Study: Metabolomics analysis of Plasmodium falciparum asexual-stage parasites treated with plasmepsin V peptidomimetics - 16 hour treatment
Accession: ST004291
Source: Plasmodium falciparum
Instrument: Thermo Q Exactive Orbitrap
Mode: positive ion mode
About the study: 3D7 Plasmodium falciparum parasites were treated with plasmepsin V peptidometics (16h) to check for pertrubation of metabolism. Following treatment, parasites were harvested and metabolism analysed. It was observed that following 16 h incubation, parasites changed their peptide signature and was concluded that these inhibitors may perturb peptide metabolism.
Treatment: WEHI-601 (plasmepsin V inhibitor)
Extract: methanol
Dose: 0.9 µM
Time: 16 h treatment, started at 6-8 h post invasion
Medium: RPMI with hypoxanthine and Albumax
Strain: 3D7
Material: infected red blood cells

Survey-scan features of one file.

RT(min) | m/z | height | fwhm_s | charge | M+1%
9.01 | 192.123 | 3.6e4 | 6 | - | -
9.02 | 1021.755 | 9.1e4 | 17 | - | -
9.02 | 215.048 | 7.2e4 | 17 | - | -
9.02 | 128.970 | 5.5e4 | 5 | - | -
9.02 | 453.465 | 5.5e4 | 6 | - | -
9.04 | 658.773 | 1.0e5 | 72 | - | -
9.04 | 1032.751 | 5.5e4 | 20 | - | -
9.04 | 299.712 | 4.9e4 | 6 | - | -
9.04 | 128.958 | 4.9e4 | 10 | - | -
9.04 | 327.008 | 4.8e4 | 10 | - | -
9.06 | 274.121 | 8.2e4 | 10 | - | -
9.06 | 592.832 | 6.1e4 | 7 | - | -
9.06 | 329.005 | 5.7e4 | 9 | - | -
9.06 | 706.339 | 4.5e4 | 11 | - | -
9.06 | 759.820 | 3.5e4 | 8 | - | -
9.07 | 705.837 | 1.6e5 | 97 | 1 | 12
9.07 | 1200.706 | 3.6e4 | 7 | - | -
9.09 | 252.133 | 6.4e4 | 12 | - | -
9.09 | 528.855 | 6.1e4 | 14 | - | -
9.09 | 374.236 | 5.1e4 | 13 | - | -
9.09 | 412.795 | 4.0e4 | 6 | - | -
9.09 | 549.868 | 3.6e4 | 10 | - | -
9.10 | 663.847 | 1.5e5 | 114 | - | -
9.10 | 885.292 | 4.8e4 | 20 | - | -
9.10 | 1167.735 | 4.5e4 | 10 | - | -
9.10 | 128.963 | 3.8e4 | 10 | - | -
9.10 | 277.730 | 3.8e4 | 14 | - | -
9.10 | 319.903 | 3.4e4 | 9 | - | -
9.12 | 227.199 | 6.1e4 | 6 | - | -
9.12 | 790.319 | 4.7e4 | 8 | - | -
9.12 | 832.311 | 4.4e4 | 17 | - | -
9.12 | 326.280 | 3.2e4 | 16 | - | -
9.14 | 212.033 | 9.8e4 | 48 | - | -
9.14 | 927.285 | 5.3e4 | 7 | - | -
9.14 | 1125.746 | 4.0e4 | 31 | - | -
9.14 | 497.856 | 3.2e4 | 9 | - | -
9.15 | 853.791 | 9.9e4 | 90 | - | -
9.15 | 340.327 | 7.7e4 | 5 | - | -
9.15 | 1063.747 | 7.1e4 | 14 | - | -
9.15 | 435.854 | 5.8e4 | 10 | - | -
9.15 | 1011.267 | 4.1e4 | 12 | - | -
9.17 | 250.188 | 7.1e4 | 4 | - | -
9.17 | 1158.721 | 4.1e4 | 15 | - | -
9.17 | 128.969 | 4.1e4 | 5 | - | -
9.17 | 298.151 | 4.1e4 | 14 | - | -
9.17 | 255.145 | 3.3e4 | 15 | - | -
9.18 | 769.810 | 1.1e5 | 84 | - | -
9.18 | 222.112 | 6.9e4 | 6 | - | -
9.18 | 296.051 | 4.6e4 | 26 | - | -
9.20 | 717.330 | 4.8e4 | 16 | - | -
9.21 | 1220.719 | 6.6e4 | 19 | - | -
9.21 | 612.836 | 6.1e4 | 11 | - | -
9.21 | 678.151 | 3.5e4 | 11 | - | -
9.21 | 212.061 | 3.4e4 | 5 | - | -
9.23 | 1052.758 | 1.5e5 | 121 | - | -
9.23 | 235.921 | 3.8e4 | 12 | - | -
9.23 | 106.086 | 3.6e4 | 7 | - | -
9.25 | 601.847 | 1.1e5 | 18 | - | -
9.25 | 811.801 | 1.0e5 | 31 | - | -
9.25 | 1189.718 | 7.0e4 | 6 | - | -
9.25 | 916.296 | 3.6e4 | 8 | - | -
9.26 | 462.348 | 1.1e5 | 39 | - | -
9.26 | 227.138 | 3.7e4 | 6 | - | -
9.26 | 365.207 | 3.4e4 | 10 | - | -
9.28 | 210.133 | 1.4e5 | 13 | - | -
9.28 | 195.065 | 5.2e4 | 10 | - | -
9.28 | 495.882 | 4.8e4 | 10 | - | -
9.28 | 669.435 | 3.3e4 | 15 | - | -
9.28 | 272.233 | 3.2e4 | 11 | - | -
9.29 | 221.059 | 2.2e5 | 13 | - | -
9.29 | 373.232 | 1.9e5 | 61 | - | -
9.29 | 340.178 | 1.1e5 | 10 | - | -
9.29 | 161.096 | 1.1e5 | 34 | - | -
9.29 | 256.059 | 1.1e5 | 51 | - | -
9.29 | 212.056 | 8.9e4 | 8 | - | -
9.29 | 343.197 | 8.4e4 | 18 | - | -
9.29 | 251.164 | 7.0e4 | 5 | - | -
9.29 | 537.874 | 7.0e4 | 17 | - | -
9.29 | 130.966 | 6.6e4 | 9 | - | -
9.29 | 235.688 | 5.9e4 | 10 | - | -
9.29 | 885.795 | 5.1e4 | 14 | - | -
9.29 | 158.154 | 4.6e4 | 13 | - | -
9.29 | 118.122 | 4.6e4 | 7 | - | -
9.29 | 128.934 | 4.6e4 | 10 | - | -
9.29 | 317.172 | 4.4e4 | 6 | - | -
9.29 | 969.775 | 4.3e4 | 12 | - | -
9.29 | 177.055 | 4.1e4 | 10 | - | -
9.29 | 193.143 | 3.8e4 | 11 | - | -
9.31 | 186.124 | 7.8e4 | 82 | - | -
9.31 | 462.850 | 6.7e4 | 17 | - | -
9.33 | 243.040 | 6.0e4 | 12 | - | -
9.33 | 258.279 | 6.0e4 | 6 | - | -
9.33 | 156.077 | 4.3e4 | 13 | - | -
9.33 | 454.847 | 4.1e4 | 8 | - | -
9.33 | 782.772 | 3.9e4 | 9 | - | -
9.34 | 643.837 | 1.1e5 | 25 | - | -
9.34 | 227.152 | 5.2e4 | 12 | - | -
9.34 | 302.899 | 4.8e4 | 6 | - | -
9.34 | 131.118 | 4.7e4 | 6 | - | -
9.34 | 393.311 | 4.6e4 | 17 | - | -
9.34 | 539.847 | 4.5e4 | 11 | - | -
9.34 | 927.783 | 3.9e4 | 9 | - | -
9.36 | 114.066 | 2.3e5 | 12 | - | -
9.36 | 162.076 | 4.2e4 | 21 | - | -
9.37 | 906.773 | 8.3e4 | 34 | - | -
9.37 | 623.828 | 3.8e4 | 18 | - | -
9.39 | 592.799 | 5.8e4 | 18 | - | -
9.39 | 864.783 | 5.1e4 | 8 | - | -
9.39 | 246.133 | 3.9e4 | 12 | - | -
9.41 | 302.565 | 5.2e4 | 8 | - | -
9.41 | 114.055 | 4.0e4 | 19 | - | -
9.42 | 685.828 | 1.3e5 | 62 | - | -
9.42 | 612.836 | 6.0e4 | 14 | - | -
9.42 | 173.080 | 5.1e4 | 18 | - | -
9.42 | 1262.708 | 4.8e4 | 8 | - | -
9.42 | 227.216 | 4.7e4 | 7 | - | -
9.44 | 957.783 | 1.2e5 | 34 | - | -
9.44 | 676.809 | 9.2e4 | 12 | - | -
9.44 | 200.128 | 6.0e4 | 10 | - | -
9.45 | 192.123 | 1.1e5 | 14 | - | -
9.45 | 340.302 | 7.9e4 | 9 | - | -
9.45 | 158.117 | 6.9e4 | 13 | - | -
9.45 | 464.836 | 6.5e4 | 3 | - | -
9.45 | 348.773 | 5.5e4 | 17 | - | -
9.45 | 412.795 | 4.0e4 | 5 | - | -
9.45 | 678.211 | 3.7e4 | 14 | - | -
9.47 | 990.754 | 7.4e4 | 17 | - | -
9.47 | 760.791 | 4.4e4 | 24 | - | -
9.47 | 227.138 | 4.3e4 | 9 | - | -
9.47 | 168.076 | 3.6e4 | 7 | - | -
9.47 | 183.101 | 3.3e4 | 19 | - | -
9.48 | 225.098 | 1.1e5 | 14 | - | -
9.48 | 780.800 | 6.2e4 | 14 | - | -
9.48 | 885.792 | 5.6e4 | 8 | - | -
9.48 | 636.792 | 4.9e4 | 12 | - | -
9.48 | 142.086 | 3.7e4 | 9 | - | -
9.50 | 559.855 | 5.9e4 | 8 | - | -
9.50 | 790.321 | 3.8e4 | 11 | - | -
9.52 | 342.265 | 4.8e4 | 18 | - | -
9.52 | 1053.757 | 4.4e4 | 12 | - | -
9.52 | 1000.276 | 4.1e4 | 10 | - | -
9.53 | 801.811 | 4.4e4 | 15 | - | -
9.53 | 1158.720 | 4.3e4 | 10 | - | -
9.53 | 927.285 | 4.0e4 | 5 | - | -
9.53 | 249.205 | 3.2e4 | 25 | - | -
9.55 | 188.032 | 4.7e4 | 10 | - | -
9.55 | 304.248 | 4.0e4 | 21 | - | -
9.56 | 1063.747 | 6.0e4 | 8 | - | -
9.56 | 215.094 | 4.1e4 | 13 | - | -
9.58 | 219.097 | 5.7e4 | 11 | - | -
9.60 | 203.103 | 4.3e4 | 7 | - | -
9.61 | 251.164 | 7.9e4 | 8 | - | -
9.61 | 183.065 | 4.2e4 | 10 | - | -
9.61 | 272.233 | 4.0e4 | 15 | - | -
9.63 | 619.183 | 5.2e4 | 7 | - | -
9.63 | 801.312 | 5.1e4 | 6 | - | -
9.63 | 227.152 | 4.1e4 | 9 | - | -
9.64 | 212.087 | 1.2e5 | 8 | - | -
9.64 | 276.196 | 7.2e4 | 6 | - | -
9.64 | 128.070 | 5.4e4 | 10 | - | -
9.64 | 340.204 | 4.0e4 | 6 | - | -
9.66 | 347.123 | 1.2e5 | 13 | - | -
9.66 | 612.836 | 6.1e4 | 12 | - | -
9.66 | 174.076 | 4.6e4 | 9 | - | -
9.67 | 599.401 | 7.1e4 | 8 | - | -
9.67 | 360.255 | 5.6e4 | 9 | - | -
9.67 | 212.056 | 4.8e4 | 8 | - | -
9.69 | 349.766 | 1.6e5 | 44 | 2 | 36
9.69 | 383.216 | 7.3e4 | 9 | - | -
9.69 | 245.114 | 5.6e4 | 18 | - | -
9.69 | 88.076 | 4.5e4 | 10 | - | -
9.69 | 200.097 | 4.1e4 | 12 | - | -
9.71 | 676.207 | 3.2e5 | 74 | - | -
9.71 | 188.068 | 2.6e5 | 12 | - | -
9.71 | 148.039 | 6.0e4 | 21 | - | -
9.71 | 185.042 | 5.8e4 | 6 | - | -
9.71 | 560.737 | 5.2e4 | 5 | - | -
9.72 | 225.131 | 1.1e5 | 13 | - | -
9.72 | 212.074 | 7.9e4 | 36 | - | -
9.72 | 990.752 | 7.5e4 | 13 | - | -
9.72 | 226.180 | 4.6e4 | 28 | - | -
9.74 | 250.042 | 9.6e4 | 15 | - | -
9.74 | 218.110 | 7.2e4 | 6 | - | -
9.74 | 679.449 | 3.7e4 | 14 | - | -
9.75 | 537.874 | 7.1e4 | 6 | - | -
9.77 | 677.210 | 1.5e5 | 76 | - | -
9.77 | 212.133 | 1.2e5 | 9 | - | -
9.77 | 212.061 | 1.1e5 | 9 | - | -
9.77 | 340.190 | 1.1e5 | 9 | - | -
9.77 | 210.050 | 7.4e4 | 13 | - | -
9.77 | 227.138 | 6.9e4 | 8 | - | -
9.77 | 303.128 | 6.1e4 | 9 | - | -
9.77 | 506.873 | 5.7e4 | 10 | - | -
9.77 | 177.091 | 5.7e4 | 15 | - | -
9.77 | 152.031 | 5.2e4 | 9 | - | -
9.79 | 331.755 | 1.4e5 | 10 | - | -
9.79 | 247.166 | 9.5e4 | 11 | - | -
9.79 | 236.073 | 5.8e4 | 6 | - | -
9.79 | 199.217 | 3.3e4 | 9 | - | -
9.80 | 137.005 | 1.0e5 | 9 | - | -
9.82 | 709.905 | 7.5e4 | 9 | - | -
9.82 | 200.121 | 6.0e4 | 11 | - | -
9.82 | 200.085 | 3.3e4 | 9 | - | -
9.83 | 197.078 | 6.2e4 | 9 | - | -
9.85 | 137.088 | 1.9e5 | 7 | - | -
9.86 | 302.124 | 3.2e5 | 13 | - | -
9.86 | 202.991 | 1.4e5 | 10 | - | -
9.86 | 643.838 | 1.1e5 | 7 | - | -
9.86 | 195.122 | 1.0e5 | 114 | - | -
9.86 | 462.348 | 8.3e4 | 16 | 2 | 76
9.86 | 404.184 | 4.1e4 | 17 | - | -
9.88 | 192.138 | 1.6e5 | 35 | - | -
9.88 | 160.024 | 1.5e5 | 18 | - | -
9.88 | 175.001 | 1.4e5 | 13 | - | -
9.88 | 162.022 | 1.4e5 | 12 | - | -
9.88 | 114.091 | 1.0e5 | 16 | - | -
9.88 | 793.885 | 8.3e4 | 9 | - | -
9.88 | 392.287 | 7.8e4 | 8 | - | -
9.88 | 110.035 | 7.1e4 | 8 | - | -
9.88 | 200.128 | 7.1e4 | 15 | - | -
9.88 | 678.903 | 4.4e4 | 10 | - | -
9.88 | 172.116 | 3.7e4 | 43 | - | -
9.90 | 181.009 | 2.8e5 | 11 | - | -
9.90 | 279.158 | 1.7e5 | 147 | - | -
9.90 | 424.864 | 1.0e5 | 6 | - | -
9.90 | 300.204 | 1.0e5 | 10 | - | -
9.90 | 251.163 | 5.5e4 | 5 | - | -
9.90 | 168.076 | 5.2e4 | 14 | - | -
9.90 | 302.564 | 4.0e4 | 5 | - | -
9.91 | 618.181 | 2.9e5 | 77 | - | -
9.91 | 375.144 | 2.3e5 | 11 | 1 | 16
9.91 | 250.118 | 1.1e5 | 13 | - | -
9.91 | 106.971 | 3.4e4 | 9 | - | -
9.93 | 268.140 | 1.1e5 | 13 | - | -
9.93 | 88.075 | 7.1e4 | 12 | - | -
9.93 | 128.949 | 5.3e4 | 14 | - | -
9.94 | 383.137 | 2.2e5 | 10 | - | -
9.94 | 137.031 | 1.6e5 | 4 | - | -
9.94 | 329.181 | 1.0e5 | 10 | - | -
9.94 | 186.124 | 9.5e4 | 13 | - | -
9.94 | 752.211 | 9.4e4 | 12 | - | -
9.94 | 99.091 | 8.2e4 | 7 | - | -
9.97 | 751.894 | 8.9e4 | 7 | - | -
9.97 | 245.186 | 8.7e4 | 4 | - | -
9.99 | 239.085 | 2.1e5 | 6 | - | -
9.99 | 227.677 | 1.5e5 | 11 | - | -
9.99 | 239.155 | 1.4e5 | 6 | - | -
9.99 | 682.517 | 3.4e4 | 7 | - | -
10.02 | 212.056 | 4.9e4 | 16 | - | -
10.04 | 583.931 | 4.3e4 | 7 | - | -
10.04 | 218.110 | 3.6e4 | 10 | - | -
10.05 | 239.198 | 9.5e4 | 11 | - | -
10.05 | 679.450 | 4.3e4 | 10 | - | -
10.05 | 329.005 | 3.4e4 | 8 | - | -
10.07 | 100.112 | 1.3e5 | 5 | - | -
10.07 | 324.065 | 9.9e4 | 7 | - | -
10.07 | 835.876 | 9.2e4 | 11 | - | -
10.07 | 724.961 | 6.7e4 | 18 | - | -
10.07 | 751.894 | 4.1e4 | 8 | - | -
10.07 | 619.182 | 3.7e4 | 7 | - | -
10.08 | 195.102 | 2.1e5 | 157 | - | -
10.08 | 808.942 | 1.1e5 | 5 | - | -
10.08 | 88.075 | 1.0e5 | 4 | - | -
10.08 | 417.939 | 7.3e4 | 6 | - | -
10.08 | 159.034 | 3.5e4 | 4 | - | -
10.08 | 705.837 | 3.4e4 | 8 | - | -
10.10 | 261.059 | 1.0e5 | 7 | - | -
10.10 | 600.961 | 4.1e4 | 12 | - | -
10.11 | 340.329 | 4.8e4 | 8 | - | -
10.13 | 327.007 | 3.3e4 | 19 | - | -
10.15 | 381.121 | 8.3e4 | 6 | - | -
10.15 | 195.995 | 6.8e4 | 11 | - | -
10.15 | 177.091 | 3.3e4 | 7 | - | -
10.16 | 215.094 | 7.2e4 | 14 | - | -
10.16 | 638.156 | 7.1e4 | 8 | - | -
10.16 | 619.184 | 4.3e4 | 5 | - | -
10.19 | 247.092 | 1.5e5 | 11 | - | -
10.19 | 190.082 | 8.0e4 | 8 | - | -
10.21 | 100.112 | 1.1e5 | 13 | - | -
10.21 | 250.188 | 7.1e4 | 9 | - | -
10.22 | 152.031 | 2.6e5 | 14 | - | -
10.22 | 614.180 | 2.3e5 | 75 | 1 | 49
10.22 | 745.217 | 2.0e5 | 17 | 1 | 52
10.22 | 104.070 | 1.4e5 | 6 | - | -
10.22 | 656.167 | 1.3e5 | 21 | - | -
10.22 | 343.306 | 1.2e5 | 7 | - | -
10.22 | 413.789 | 9.1e4 | 13 | - | -
10.24 | 236.072 | 1.4e5 | 19 | - | -
10.24 | 702.979 | 1.3e5 | 7 | - | -
10.26 | 204.160 | 1.4e5 | 7 | - | -
10.26 | 261.143 | 1.3e5 | 7 | - | -
10.27 | 179.107 | 1.6e5 | 6 | - | -
10.27 | 747.270 | 1.6e5 | 8 | - | -
10.27 | 221.093 | 1.4e5 | 18 | - | -
10.27 | 390.130 | 1.2e5 | 10 | - | -
10.27 | 816.703 | 1.1e5 | 6 | - | -
10.27 | 622.530 | 1.1e5 | 7 | - | -
10.29 | 216.058 | 1.6e5 | 16 | - | -
10.29 | 273.109 | 9.8e4 | 7 | - | -
10.30 | 440.250 | 1.9e5 | 19 | - | -
10.30 | 85.028 | 1.8e5 | 7 | - | -
10.30 | 88.075 | 1.7e5 | 4 | - | -
10.30 | 204.107 | 1.4e5 | 7 | - | -
10.30 | 494.998 | 1.2e5 | 6 | - | -
10.32 | 451.007 | 1.1e5 | 9 | - | -
10.33 | 239.197 | 2.5e5 | 8 | - | -
10.33 | 151.096 | 6.8e4 | 7 | - | -
10.35 | 247.166 | 1.6e5 | 13 | - | -
10.35 | 292.096 | 1.4e5 | 5 | - | -
10.36 | 235.080 | 2.6e5 | 13 | - | -
10.39 | 268.191 | 1.8e5 | 4 | - | -
10.41 | 716.304 | 1.7e5 | 13 | - | -
10.44 | 302.113 | 2.8e5 | 17 | - | -
10.44 | 372.196 | 2.1e5 | 4 | - | -
10.44 | 710.272 | 2.1e5 | 13 | - | -
10.46 | 285.166 | 2.6e5 | 20 | - | -
10.46 | 711.113 | 2.4e5 | 6 | - | -
10.47 | 299.137 | 1.9e5 | 11 | - | -
10.47 | 261.125 | 1.7e5 | 15 | - | -
10.50 | 186.112 | 3.1e5 | 11 | - | -
10.52 | 279.098 | 1.2e5 | 12 | - | -
10.52 | 131.118 | 1.1e5 | 19 | - | -
10.53 | 629.224 | 3.0e5 | 7 | - | -
10.53 | 748.273 | 2.8e5 | 16 | 2 | 86
10.53 | 113.107 | 2.7e5 | 5 | - | -
10.53 | 179.106 | 2.5e5 | 7 | - | -
10.53 | 119.299 | 7.7e4 | 10 | - | -
10.55 | 194.084 | 2.3e5 | 13 | - | -
10.56 | 342.168 | 3.3e5 | 13 | - | -
10.56 | 649.114 | 2.4e5 | 6 | - | -
10.56 | 221.096 | 1.7e5 | 6 | - | -
10.58 | 235.080 | 2.3e5 | 12 | - | -
10.58 | 212.084 | 1.4e5 | 6 | - | -
10.58 | 607.244 | 1.2e5 | 6 | - | -
10.59 | 451.034 | 2.3e5 | 17 | - | -
10.59 | 279.158 | 2.1e5 | 223 | - | -
10.59 | 452.191 | 1.6e5 | 17 | - | -
10.61 | 565.131 | 1.8e5 | 18 | - | -
10.61 | 677.210 | 1.6e5 | 10 | - | -
10.61 | 324.064 | 1.5e5 | 16 | - | -
10.63 | 411.016 | 1.5e5 | 16 | - | -
10.63 | 137.046 | 1.3e5 | 11 | - | -
10.63 | 100.112 | 7.6e4 | 5 | - | -
10.64 | 702.978 | 1.6e5 | 7 | - | -
10.64 | 242.158 | 1.6e5 | 11 | - | -
10.64 | 212.128 | 1.6e5 | 9 | - | -
10.64 | 236.073 | 1.5e5 | 9 | - | -
10.64 | 229.182 | 1.1e5 | 5 | - | -
10.64 | 349.766 | 1.1e5 | 58 | - | -
10.66 | 494.999 | 1.1e5 | 5 | - | -
10.67 | 667.914 | 1.0e5 | 5 | - | -
10.67 | 340.327 | 7.5e4 | 10 | - | -
10.67 | 751.893 | 7.5e4 | 5 | - | -
10.67 | 451.008 | 7.2e4 | 6 | - | -
10.69 | 195.066 | 3.4e4 | 8 | - | -
10.69 | 113.334 | 3.2e4 | 40 | - | -
10.70 | 614.180 | 2.2e5 | 22 | 1 | 38
10.70 | 118.070 | 1.1e5 | 9 | - | -
10.72 | 400.244 | 9.6e4 | 56 | - | -
10.72 | 813.681 | 7.3e4 | 19 | - | -
10.72 | 212.068 | 6.8e4 | 23 | - | -
10.72 | 186.124 | 6.1e4 | 22 | - | -
10.73 | 118.075 | 9.9e4 | 7 | - | -
10.73 | 709.384 | 6.9e4 | 6 | - | -
10.73 | 427.986 | 6.6e4 | 3 | - | -
10.73 | 249.157 | 6.5e4 | 20 | - | -
10.73 | 698.392 | 6.4e4 | 5 | - | -
10.73 | 622.438 | 6.2e4 | 8 | - | -
10.75 | 212.056 | 1.5e5 | 13 | - | -
10.75 | 132.084 | 1.1e5 | 5 | - | -
10.75 | 132.116 | 7.1e4 | 9 | - | -
10.75 | 155.087 | 5.4e4 | 5 | - | -
10.75 | 212.016 | 5.4e4 | 10 | - | -
10.77 | 282.030 | 1.0e5 | 12 | - | -
10.77 | 222.112 | 8.0e4 | 6 | - | -
10.77 | 114.091 | 7.5e4 | 6 | - | -
10.77 | 842.342 | 7.4e4 | 14 | - | -
10.77 | 148.060 | 7.3e4 | 12 | - | -
10.77 | 130.159 | 6.8e4 | 27 | - | -
10.77 | 119.083 | 6.5e4 | 11 | - | -
10.77 | 272.233 | 4.7e4 | 9 | - | -
10.78 | 276.101 | 3.1e5 | 16 | 1 | 19
10.78 | 676.207 | 2.2e5 | 62 | - | -
10.78 | 877.347 | 5.3e4 | 6 | - | -
10.78 | 366.012 | 5.3e4 | 7 | - | -
10.78 | 511.995 | 5.1e4 | 11 | - | -
10.78 | 617.958 | 4.7e4 | 6 | - | -
10.78 | 177.091 | 4.6e4 | 7 | - | -
10.78 | 133.100 | 3.9e4 | 13 | - | -
10.80 | 216.058 | 1.8e5 | 14 | - | -
10.80 | 343.305 | 1.0e5 | 13 | - | -
10.80 | 387.994 | 9.2e4 | 12 | - | -
10.80 | 352.253 | 8.3e4 | 13 | - | -
10.80 | 785.920 | 6.7e4 | 12 | - | -
10.80 | 493.958 | 6.5e4 | 11 | - | -
10.80 | 824.366 | 6.2e4 | 12 | - | -
10.80 | 869.903 | 5.9e4 | 8 | - | -
10.80 | 953.886 | 5.5e4 | 4 | - | -
10.80 | 118.119 | 4.1e4 | 12 | - | -
10.81 | 747.270 | 2.0e5 | 12 | - | -
